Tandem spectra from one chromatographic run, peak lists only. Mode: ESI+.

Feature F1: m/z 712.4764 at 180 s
333.970, 86; 382.003, 105; 382.836, 88; 383.802, 140; 384.763, 999
385.015, 130; 385.791, 125; 443.773, 78; 499.928, 93; 501.939, 264
502.852, 243; 503.812, 108; 534.891, 99; 545.847, 319; 546.881, 306
547.257, 101; 547.844, 135; 548.631, 156; 554.620, 82; 556.838, 92
559.870, 206; 560.071, 128; 560.924, 169; 562.006, 232; 578.383, 86
579.755, 110; 646.711, 78; 695.036, 80

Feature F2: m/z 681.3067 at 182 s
232.147, 849; 233.772, 183; 335.865, 165; 351.938, 999; 352.906, 368
375.085, 144; 415.915, 180; 430.898, 720; 434.084, 147; 457.678, 532
469.209, 309; 469.929, 463; 471.142, 195; 505.897, 190; 512.710, 215
517.211, 328; 529.928, 177; 538.084, 290; 550.928, 157; 580.366, 216
602.366, 523; 609.054, 291; 611.679, 295; 620.897, 318; 640.209, 216
650.180, 199; 661.765, 288; 663.241, 328

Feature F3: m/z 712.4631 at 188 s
363.897, 999; 366.989, 196; 368.897, 482; 381.857, 36; 384.834, 404
431.991, 249; 497.960, 474; 501.864, 92; 524.866, 570; 560.900, 576
563.302, 192; 588.791, 297; 613.954, 78; 626.115, 315; 649.147, 507
650.053, 760; 664.896, 577; 678.960, 963; 681.153, 343; 682.275, 134
684.053, 304; 693.145, 200; 695.805, 131

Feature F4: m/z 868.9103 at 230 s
414.140, 441; 415.151, 89; 488.928, 25; 493.022, 33; 576.339, 23
577.366, 29; 624.147, 24; 634.812, 45; 646.915, 23; 690.429, 50
712.804, 39; 722.365, 999; 722.677, 37; 723.387, 765; 724.420, 264
725.519, 29; 804.112, 84; 805.260, 31; 805.920, 28; 807.121, 29
821.491, 31; 821.876, 31; 824.398, 24; 831.049, 39; 848.897, 48
852.165, 41; 852.443, 49; 866.303, 37

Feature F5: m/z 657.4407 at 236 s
485.953, 82; 486.951, 50; 488.002, 10; 503.983, 103; 504.991, 28
621.128, 107; 622.105, 68; 638.398, 16; 639.140, 999; 639.493, 11
640.084, 317; 641.141, 35

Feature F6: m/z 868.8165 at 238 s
269.116, 160; 337.835, 158; 380.085, 191; 381.990, 135; 412.804, 275
415.147, 138; 433.928, 289; 515.959, 141; 541.928, 184; 589.053, 192
597.022, 352; 608.430, 170; 658.110, 233; 697.958, 311; 721.469, 424
722.310, 582; 723.392, 999; 724.416, 236; 724.677, 159; 730.460, 167
788.897, 285; 801.022, 136; 822.969, 268; 850.150, 179; 850.364, 177
850.507, 150; 851.557, 207; 867.309, 490

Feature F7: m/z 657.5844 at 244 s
236.834, 13; 415.147, 34; 421.743, 23; 446.929, 19; 453.866, 18
459.846, 42; 483.959, 12; 485.779, 14; 485.985, 17; 486.837, 64
487.928, 14; 503.522, 17; 503.968, 44; 504.130, 12; 504.432, 13
504.928, 13; 505.709, 16; 509.053, 16; 599.169, 22; 621.118, 132
622.051, 26; 623.129, 79; 623.928, 13; 637.588, 38; 638.073, 45
639.113, 999; 640.136, 305; 641.042, 75

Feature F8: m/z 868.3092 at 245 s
412.167, 21; 413.052, 16; 414.173, 48; 414.325, 11; 539.977, 14
609.596, 19; 623.973, 22; 625.023, 31; 625.818, 11; 626.977, 25
720.398, 81; 721.390, 108; 722.399, 329; 722.647, 17; 723.387, 137
724.261, 17; 724.466, 16; 848.342, 11; 848.514, 13; 850.073, 11
850.493, 199; 851.075, 21; 851.484, 79; 852.616, 27; 866.488, 999
866.656, 104

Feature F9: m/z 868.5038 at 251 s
396.113, 13; 414.135, 15; 704.418, 25; 705.373, 12; 721.472, 12
722.362, 76; 723.433, 24; 850.542, 999; 850.793, 129; 851.466, 520
851.748, 28; 852.460, 168; 866.478, 78; 868.493, 86

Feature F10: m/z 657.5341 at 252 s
310.010, 72; 311.887, 100; 322.866, 83; 332.154, 88; 335.914, 204
434.884, 92; 435.834, 70; 444.834, 75; 474.991, 104; 479.010, 107
486.089, 167; 499.015, 113; 499.339, 74; 555.959, 108; 567.709, 85
608.104, 74; 621.072, 681; 621.214, 308; 621.941, 154; 622.170, 129
622.968, 72; 637.956, 77; 638.180, 186; 639.092, 999; 639.298, 121
640.034, 273; 640.930, 88; 641.309, 100

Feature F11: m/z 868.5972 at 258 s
336.116, 17; 396.172, 31; 414.094, 30; 443.897, 14; 663.084, 13
687.273, 13; 704.440, 49; 716.240, 11; 720.266, 19; 721.247, 16
721.442, 22; 722.443, 146; 723.558, 25; 763.303, 12; 767.088, 17
796.241, 13; 804.146, 19; 849.091, 13; 849.309, 16; 850.483, 999
850.866, 40; 851.467, 574; 851.638, 113; 852.457, 275; 852.716, 56
853.405, 11; 866.460, 349; 866.654, 44

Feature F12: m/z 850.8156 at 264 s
364.165, 17; 365.155, 10; 378.133, 43; 379.096, 15; 380.162, 17
396.131, 303; 397.146, 135; 558.242, 31; 560.239, 20; 704.429, 999
704.779, 29; 705.378, 780; 706.385, 270; 706.561, 36; 707.396, 33
805.301, 10

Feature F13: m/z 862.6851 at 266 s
394.866, 411; 428.063, 408; 428.341, 292; 429.079, 419; 469.866, 329
591.085, 264; 605.180, 295; 607.117, 313; 629.053, 320; 636.305, 344
644.960, 243; 685.273, 307; 709.178, 238; 717.364, 999; 718.392, 510
719.187, 237; 728.266, 362; 769.022, 297; 769.246, 338; 800.991, 214
818.207, 308; 827.167, 436; 842.975, 826; 843.370, 228; 844.418, 573
844.657, 323; 845.255, 390; 846.254, 841

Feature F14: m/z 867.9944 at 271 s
394.026, 10; 412.181, 56; 413.143, 30; 414.158, 44; 415.187, 15
720.402, 108; 720.557, 17; 721.446, 123; 722.423, 164; 723.434, 105
724.473, 18; 850.525, 316; 851.497, 158; 851.653, 13; 852.475, 36
866.488, 999

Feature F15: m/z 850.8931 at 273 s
295.865, 89; 379.211, 96; 396.087, 303; 396.228, 49; 397.212, 277
414.867, 46; 463.022, 43; 464.022, 42; 573.022, 43; 611.303, 50
645.583, 51; 647.024, 65; 672.297, 45; 704.378, 999; 705.392, 843
706.573, 393; 707.374, 123; 720.116, 52; 749.303, 60; 820.088, 49
822.487, 118; 829.334, 42; 831.212, 66; 832.207, 129; 832.888, 106
833.058, 95; 833.463, 51; 848.554, 120

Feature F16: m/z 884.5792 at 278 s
340.077, 54; 368.208, 79; 378.123, 52; 396.093, 175; 397.092, 116
412.095, 196; 413.084, 72; 414.095, 193; 414.292, 59; 415.104, 149
430.078, 202; 431.103, 97; 432.144, 55; 704.613, 59; 705.380, 87
720.367, 129; 722.366, 244; 723.358, 203; 724.322, 55; 738.423, 999
739.388, 597; 740.417, 171; 821.023, 54; 836.439, 79; 866.461, 302
867.477, 224; 868.490, 75; 882.521, 346

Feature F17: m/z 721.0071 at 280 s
246.147, 22; 334.928, 27; 380.172, 20; 397.116, 29; 398.130, 82
411.928, 38; 412.141, 51; 412.866, 44; 413.070, 43; 414.084, 447
414.500, 30; 415.157, 109; 446.866, 19; 459.804, 42; 507.772, 30
541.090, 33; 574.153, 61; 574.305, 27; 575.489, 21; 576.281, 999
577.262, 324; 577.579, 19; 677.164, 31; 685.209, 23; 701.149, 80
702.121, 55; 704.380, 125; 705.431, 43

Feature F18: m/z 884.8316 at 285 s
368.236, 72; 382.106, 60; 383.057, 48; 396.129, 193; 397.210, 43
414.175, 94; 470.163, 89; 704.326, 258; 705.354, 76; 722.291, 108
723.290, 74; 738.364, 74; 739.386, 166; 824.370, 62; 837.310, 51
850.472, 105; 852.480, 136; 853.355, 74; 853.616, 42; 854.496, 42
855.187, 53; 865.369, 47; 865.544, 43; 866.518, 999; 867.066, 52
867.485, 413; 868.405, 149; 868.627, 78

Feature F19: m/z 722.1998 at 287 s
267.991, 81; 354.961, 61; 378.156, 240; 396.112, 60; 414.073, 444
415.055, 92; 420.304, 63; 422.741, 62; 431.772, 69; 433.741, 68
478.053, 65; 558.273, 79; 575.148, 75; 576.261, 999; 577.310, 351
578.362, 110; 660.054, 61; 662.311, 71; 675.116, 93; 688.053, 102
702.428, 61; 703.084, 106; 703.227, 61; 704.369, 597; 705.298, 110
705.474, 123; 706.342, 75; 720.416, 164

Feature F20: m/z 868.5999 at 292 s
253.074, 18; 378.193, 47; 380.147, 201; 380.453, 28; 381.100, 46
394.026, 27; 396.150, 59; 398.165, 58; 412.183, 59; 414.154, 42
415.043, 21; 560.176, 24; 704.337, 46; 705.303, 18; 706.401, 67
707.368, 28; 721.315, 24; 722.408, 216; 723.415, 97; 724.464, 75
848.461, 29; 850.497, 999; 850.670, 84; 850.873, 24; 851.470, 550
852.476, 254; 852.707, 25; 866.485, 783

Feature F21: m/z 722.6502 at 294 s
287.022, 43; 378.081, 53; 380.168, 73; 381.224, 54; 382.271, 36
396.142, 60; 398.175, 457; 399.148, 154; 400.202, 62; 414.061, 192
415.254, 83; 416.089, 37; 527.022, 50; 545.022, 36; 560.204, 636
560.479, 109; 561.239, 229; 576.294, 175; 577.317, 60; 578.116, 36
578.339, 41; 658.959, 46; 703.013, 49; 703.182, 39; 703.597, 36
704.377, 999; 705.387, 639; 706.308, 144

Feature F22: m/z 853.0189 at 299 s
380.161, 23; 381.081, 18; 398.162, 336; 399.183, 141; 400.151, 18
560.302, 20; 706.439, 999; 707.407, 801; 708.409, 238; 708.601, 16
709.417, 37; 850.663, 24

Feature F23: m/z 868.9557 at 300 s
366.065, 41; 380.195, 61; 398.162, 682; 398.707, 67; 399.181, 201
399.285, 47; 561.253, 72; 561.435, 31; 562.482, 38; 706.405, 999
707.429, 685; 708.413, 90; 709.571, 33; 722.422, 808; 722.693, 89
723.404, 736; 723.580, 174; 724.465, 147; 724.872, 50; 725.300, 45
725.518, 29; 810.460, 29

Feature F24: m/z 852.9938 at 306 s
380.173, 26; 381.276, 15; 398.196, 289; 399.190, 130; 560.284, 24
561.500, 11; 706.475, 999; 707.425, 740; 708.440, 214; 709.423, 50
850.689, 22

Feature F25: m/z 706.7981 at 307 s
366.140, 31; 367.206, 13; 380.175, 79; 381.230, 18; 398.149, 477
399.139, 119; 400.173, 23; 560.296, 999; 561.285, 416; 562.322, 89
704.413, 11

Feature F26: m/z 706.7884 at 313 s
366.108, 18; 367.167, 12; 380.194, 81; 381.144, 36; 398.186, 682
399.165, 221; 400.161, 13; 520.091, 26; 560.298, 999; 561.279, 388
562.278, 115; 563.334, 15; 688.358, 40; 704.449, 29

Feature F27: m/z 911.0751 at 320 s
367.104, 46; 398.144, 576; 399.168, 299; 400.127, 50; 706.416, 306
707.412, 251; 708.407, 140; 764.444, 999; 765.461, 708; 766.399, 289
767.415, 88; 850.590, 286; 851.527, 310; 852.479, 68; 908.656, 220
909.572, 120

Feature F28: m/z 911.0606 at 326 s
380.165, 63; 381.257, 34; 398.184, 187; 399.145, 82; 561.385, 37
704.549, 30; 706.430, 259; 707.472, 153; 708.419, 64; 748.461, 110
749.414, 66; 749.618, 48; 750.417, 55; 751.422, 40; 764.469, 999
765.431, 811; 765.830, 35; 766.482, 238; 767.493, 66; 807.241, 31
850.479, 163; 851.516, 143; 852.509, 70; 861.054, 31; 908.685, 319
908.907, 84; 909.084, 36; 909.560, 154

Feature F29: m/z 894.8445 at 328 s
380.171, 62; 381.209, 32; 398.122, 262; 399.133, 62; 510.772, 32
588.201, 29; 628.460, 31; 688.421, 86; 689.240, 36; 706.437, 225
707.484, 195; 708.445, 30; 731.459, 40; 734.432, 881; 735.454, 616
736.399, 128; 737.553, 41; 748.432, 999; 749.427, 472; 750.426, 354
751.490, 65; 834.534, 769; 835.492, 520; 836.397, 74; 836.586, 48
850.505, 40; 851.451, 35; 878.417, 48

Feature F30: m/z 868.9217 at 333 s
380.259, 91; 381.126, 30; 396.118, 32; 398.144, 38; 414.131, 63
415.128, 48; 688.382, 33; 704.389, 41; 706.463, 58; 707.262, 27
722.392, 278; 723.442, 173; 724.279, 33; 780.545, 47; 781.345, 26
808.391, 60; 822.479, 28; 823.431, 30; 832.231, 29; 836.466, 778
837.473, 396; 838.517, 128; 850.489, 999; 851.487, 688; 852.499, 213
853.467, 73; 864.486, 37; 866.523, 390

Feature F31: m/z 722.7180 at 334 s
204.113, 116; 208.990, 33; 324.045, 41; 364.068, 41; 371.834, 42
414.074, 123; 415.084, 34; 421.385, 39; 491.554, 41; 504.116, 37
508.928, 31; 542.197, 43; 549.076, 37; 576.251, 225; 634.150, 59
635.263, 58; 638.272, 36; 646.940, 40; 658.179, 42; 663.296, 65
676.314, 35; 690.316, 967; 691.361, 280; 692.280, 93; 692.524, 55
704.363, 999; 705.347, 643; 706.446, 101

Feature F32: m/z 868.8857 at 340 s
252.959, 49; 380.165, 51; 382.022, 47; 395.120, 51; 396.080, 108
396.991, 48; 398.193, 80; 413.114, 45; 414.213, 104; 415.075, 104
704.400, 45; 706.360, 244; 706.497, 53; 707.428, 70; 721.371, 47
722.388, 352; 723.374, 71; 764.397, 46; 823.434, 51; 836.429, 744
837.537, 338; 838.411, 51; 849.500, 193; 850.457, 999; 851.101, 80
851.432, 423; 852.495, 112; 853.436, 65

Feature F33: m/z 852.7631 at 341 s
380.110, 29; 381.210, 14; 398.164, 286; 399.137, 111; 400.228, 25
426.142, 15; 454.162, 12; 522.057, 14; 560.272, 26; 561.283, 21
562.952, 11; 573.064, 11; 706.419, 999; 707.394, 620; 708.361, 139
709.379, 11; 713.772, 10; 753.366, 11; 764.228, 14; 821.179, 13
834.009, 12; 850.578, 36

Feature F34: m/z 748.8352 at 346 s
366.116, 28; 367.154, 19; 380.155, 79; 381.164, 41; 398.154, 254
399.178, 90; 400.142, 14; 452.157, 12; 453.190, 12; 542.274, 26
543.222, 13; 602.331, 999; 603.321, 526; 604.344, 96; 674.357, 30
688.425, 339; 689.391, 232; 690.459, 44

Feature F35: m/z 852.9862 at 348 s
332.115, 15; 381.144, 21; 382.111, 35; 396.022, 21; 398.161, 358
399.171, 114; 400.144, 18; 433.741, 14; 560.315, 59; 561.342, 28
587.902, 17; 638.397, 16; 674.497, 13; 706.420, 999; 706.840, 14
707.425, 758; 708.397, 268; 709.413, 35; 764.147, 18; 803.272, 13
834.132, 35

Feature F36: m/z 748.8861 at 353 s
270.892, 12; 366.028, 17; 372.053, 12; 380.215, 113; 381.146, 28
391.936, 12; 398.161, 114; 399.209, 47; 413.084, 11; 440.209, 14
452.177, 24; 488.839, 11; 542.194, 15; 570.272, 16; 602.343, 999
603.338, 399; 604.319, 70; 605.341, 15; 639.086, 15; 669.553, 10
674.384, 37; 688.318, 292; 689.354, 179; 690.310, 25; 691.420, 11
692.160, 18; 729.293, 12; 730.228, 23

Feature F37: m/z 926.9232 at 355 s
380.110, 60; 383.065, 52; 414.075, 38; 433.054, 41; 716.428, 46
762.249, 44; 764.311, 49; 764.593, 53; 765.483, 101; 776.241, 39
778.182, 51; 780.373, 185; 791.148, 60; 792.479, 52; 866.404, 71
867.503, 81; 894.495, 774; 895.509, 334; 896.504, 147; 897.384, 53
907.322, 60; 908.532, 999; 909.502, 633; 909.804, 60; 910.522, 250
911.367, 89; 911.746, 43; 924.522, 250

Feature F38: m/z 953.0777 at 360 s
380.129, 61; 383.147, 66; 398.183, 219; 399.179, 148; 689.406, 63
748.238, 88; 748.482, 265; 749.440, 244; 750.460, 167; 806.526, 999
807.491, 755; 808.461, 386; 809.419, 118; 892.506, 589; 893.563, 583
894.516, 441; 895.569, 99; 934.116, 48

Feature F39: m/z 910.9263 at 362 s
367.115, 140; 381.025, 114; 398.181, 79; 399.116, 80; 428.897, 111
491.803, 96; 498.241, 92; 694.335, 108; 748.380, 565; 749.395, 665
750.481, 270; 757.180, 84; 764.460, 795; 765.399, 999; 766.462, 195
836.304, 96; 839.147, 93; 847.431, 207; 848.265, 234; 849.267, 74
850.485, 401; 851.419, 470; 852.601, 200; 868.586, 79; 874.303, 114
875.273, 81; 892.580, 191; 893.546, 93

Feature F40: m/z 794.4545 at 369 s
225.032, 29; 363.022, 13; 369.019, 14; 393.036, 13; 404.898, 10
410.657, 16; 411.061, 37; 471.048, 45; 500.930, 20; 537.835, 21
554.658, 24; 555.156, 240; 556.097, 68; 556.266, 19; 572.053, 14
572.586, 27; 573.164, 999; 573.679, 28; 574.127, 198; 588.491, 18
595.524, 12; 641.993, 11; 758.321, 366; 759.317, 86; 775.898, 25
776.291, 113

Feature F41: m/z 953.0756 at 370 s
380.105, 183; 648.084, 263; 667.084, 353; 693.990, 240; 749.328, 474
749.516, 213; 750.357, 251; 775.147, 268; 795.175, 228; 806.248, 407
806.415, 329; 807.373, 999; 808.379, 607; 821.263, 311; 833.418, 214
853.178, 179; 889.349, 186; 892.388, 364; 892.616, 514; 893.449, 482
893.667, 188; 894.534, 377; 916.080, 251; 917.045, 380; 933.227, 463
934.324, 279; 936.144, 252; 936.491, 343

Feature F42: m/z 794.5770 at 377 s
225.055, 23; 385.679, 10; 393.741, 12; 402.955, 16; 411.116, 11
427.686, 12; 470.889, 20; 555.194, 171; 556.193, 78; 572.596, 30
573.142, 689; 573.790, 17; 574.181, 162; 588.652, 10; 756.310, 36
757.038, 32; 757.447, 22; 758.285, 999; 759.321, 251; 762.398, 13
774.185, 24; 774.780, 13; 775.073, 16; 775.324, 15; 775.692, 44
776.291, 300; 777.094, 48; 777.328, 14

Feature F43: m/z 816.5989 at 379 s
265.037, 36; 365.096, 36; 411.988, 262; 412.981, 29; 427.069, 65
451.041, 47; 514.070, 31; 568.284, 44; 574.124, 73; 582.189, 34
613.204, 153; 614.248, 40; 636.192, 40; 654.291, 999; 655.294, 402
656.202, 51; 672.254, 68; 673.338, 29; 696.296, 75; 697.286, 37
714.295, 67; 730.297, 33; 736.271, 40; 754.337, 371; 755.354, 162
756.318, 115; 757.329, 57; 799.357, 44

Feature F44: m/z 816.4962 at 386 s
225.890, 91; 365.010, 80; 412.012, 173; 412.958, 116; 427.008, 194
568.189, 120; 569.018, 77; 574.084, 80; 582.159, 103; 613.115, 136
614.172, 76; 615.146, 85; 636.157, 122; 639.170, 67; 654.266, 999
655.270, 250; 656.403, 96; 672.340, 90; 674.147, 70; 682.234, 66
696.279, 103; 714.292, 95; 754.349, 467; 755.438, 328; 756.285, 96
757.369, 180; 798.299, 269; 798.478, 121

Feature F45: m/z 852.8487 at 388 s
365.928, 39; 367.178, 55; 380.099, 61; 381.093, 51; 398.055, 258
398.242, 38; 399.099, 212; 477.928, 43; 512.040, 58; 553.148, 40
647.195, 39; 691.242, 56; 693.116, 42; 700.335, 50; 706.394, 999
707.453, 932; 708.260, 165; 708.486, 176; 723.368, 89; 777.749, 54
792.184, 59; 794.991, 38; 799.285, 187; 810.241, 40; 815.149, 53
818.473, 55; 834.054, 46; 835.461, 166

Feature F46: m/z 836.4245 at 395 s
258.780, 24; 356.958, 27; 369.110, 26; 410.680, 47; 411.127, 41
515.931, 22; 537.107, 80; 553.122, 61; 554.401, 54; 554.804, 52
555.153, 999; 555.893, 41; 556.179, 147; 573.160, 146; 574.201, 58
598.244, 27; 614.979, 72; 615.260, 112; 630.612, 26; 631.051, 45
632.741, 61; 633.710, 27; 755.959, 40; 758.213, 265; 759.143, 32
776.308, 23; 792.399, 27; 818.329, 32

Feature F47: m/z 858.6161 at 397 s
654.303, 11; 690.311, 15; 754.326, 34; 755.408, 24; 796.513, 12
797.411, 11; 798.340, 999; 799.331, 452; 800.326, 149

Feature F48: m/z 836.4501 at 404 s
369.025, 17; 411.082, 21; 471.100, 12; 536.996, 20; 537.203, 29
537.911, 16; 538.188, 12; 554.227, 19; 554.530, 11; 555.199, 731
556.191, 228; 557.232, 19; 572.697, 11; 573.137, 143; 574.164, 25
597.271, 10; 615.204, 77; 616.227, 31; 757.293, 21; 758.305, 999
759.254, 404; 760.050, 10; 760.265, 13; 776.347, 14; 818.161, 62
818.576, 12; 819.105, 22; 832.500, 15

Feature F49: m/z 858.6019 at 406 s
654.312, 16; 754.398, 50; 755.373, 33; 798.392, 999; 799.315, 471
800.351, 145

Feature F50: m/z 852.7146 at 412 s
371.085, 71; 381.119, 91; 398.095, 501; 399.131, 146; 409.116, 86
514.772, 67; 558.116, 65; 616.334, 55; 646.272, 70; 667.460, 74
706.441, 985; 707.416, 999; 708.232, 73; 708.445, 125; 709.319, 103
737.287, 154; 769.241, 63; 773.230, 80; 775.166, 82; 779.545, 64
781.522, 74; 816.081, 59; 819.397, 125; 823.397, 78; 834.298, 138
834.486, 71; 835.230, 116; 837.459, 79

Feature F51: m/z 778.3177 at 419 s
242.897, 33; 394.704, 52; 398.059, 33; 427.013, 47; 539.059, 19
554.990, 42; 555.197, 38; 556.497, 45; 557.148, 999; 558.166, 146
565.084, 45; 629.184, 19; 631.182, 78; 632.290, 18; 633.241, 24
653.319, 22; 719.242, 25; 741.264, 30; 741.760, 29; 742.301, 231
743.259, 83; 758.064, 24; 758.332, 72; 759.116, 65; 759.341, 53
759.680, 25; 760.310, 349; 761.347, 109

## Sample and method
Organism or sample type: Fungi
MS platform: amaZon X
Preparation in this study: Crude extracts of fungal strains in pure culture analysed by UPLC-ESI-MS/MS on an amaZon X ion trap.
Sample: method: UPLC-ESI-MS/MS, amaZon X; material: crude extract of pure fungal culture; setting: root endosphere isolate
Dataset: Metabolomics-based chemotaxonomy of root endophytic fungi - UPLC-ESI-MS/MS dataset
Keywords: Endophytes, Fungi
